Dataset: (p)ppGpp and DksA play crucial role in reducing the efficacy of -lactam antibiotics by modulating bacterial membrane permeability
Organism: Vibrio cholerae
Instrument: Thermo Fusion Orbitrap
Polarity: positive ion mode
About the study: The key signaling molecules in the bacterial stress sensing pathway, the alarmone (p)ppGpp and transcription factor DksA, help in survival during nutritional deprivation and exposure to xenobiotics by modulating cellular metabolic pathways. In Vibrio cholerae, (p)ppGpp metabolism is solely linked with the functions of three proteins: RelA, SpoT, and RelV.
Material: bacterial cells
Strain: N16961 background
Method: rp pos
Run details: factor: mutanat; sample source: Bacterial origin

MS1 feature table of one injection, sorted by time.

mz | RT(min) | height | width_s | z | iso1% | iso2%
797.531 | 11.69 | 1.3e4 | 27 | - | - | -
589.519 | 11.69 | 1.1e4 | 23 | - | - | -
674.476 | 11.69 | 1.1e4 | 18 | - | - | -
660.577 | 11.69 | 1.0e4 | 18 | - | - | -
726.505 | 11.69 | 9.5e3 | 12 | - | - | -
723.998 | 11.69 | 9.1e3 | 20 | - | - | -
776.553 | 11.69 | 8.6e3 | 14 | - | - | -
612.557 | 11.69 | 8.4e3 | 11 | - | - | -
535.472 | 11.69 | 6.8e3 | 14 | - | - | -
354.337 | 11.72 | 2.7e4 | 7 | - | - | -
475.237 | 11.72 | 2.6e4 | 9 | - | - | -
552.353 | 11.72 | 2.4e4 | 9 | - | - | -
287.237 | 11.72 | 2.4e4 | 11 | - | - | -
702.507 | 11.72 | 2.3e4 | 23 | - | - | -
399.347 | 11.72 | 1.7e4 | 14 | - | - | -
464.373 | 11.72 | 1.5e4 | 7 | - | - | -
421.329 | 11.72 | 1.3e4 | 14 | - | - | -
339.289 | 11.72 | 1.1e4 | 53 | - | - | -
349.181 | 11.72 | 1.1e4 | 32 | - | - | -
789.476 | 11.72 | 1.0e4 | 21 | 1 | 66 | -
792.575 | 11.72 | 9.1e3 | 21 | - | - | -
638.572 | 11.72 | 7.6e3 | 18 | - | - | -
429.240 | 11.75 | 2.3e4 | 7 | - | - | -
493.281 | 11.75 | 2.2e4 | 7 | - | - | -
663.454 | 11.75 | 2.1e4 | 16 | - | - | -
152.969 | 11.75 | 2.0e4 | 167 | - | - | -
740.518 | 11.75 | 2.0e4 | 23 | 1 | 45 | -
673.481 | 11.75 | 1.9e4 | 25 | - | - | -
710.497 | 11.75 | 1.9e4 | 18 | - | - | -
734.471 | 11.75 | 1.5e4 | 30 | - | - | -
371.739 | 11.75 | 1.3e4 | 21 | - | - | -
69.070 | 11.75 | 1.3e4 | 311 | - | - | -
764.430 | 11.75 | 1.1e4 | 21 | - | - | -
740.473 | 11.75 | 9.5e3 | 14 | 2 | 66 | -
325.271 | 11.75 | 8.1e3 | 12 | - | - | -
585.529 | 11.75 | 7.4e3 | 20 | - | - | -
175.985 | 11.75 | 7.1e3 | 82 | - | - | -
645.449 | 11.75 | 7.1e3 | 12 | - | - | -
696.489 | 11.78 | 3.2e4 | 23 | - | - | -
628.500 | 11.78 | 3.0e4 | 11 | - | - | -
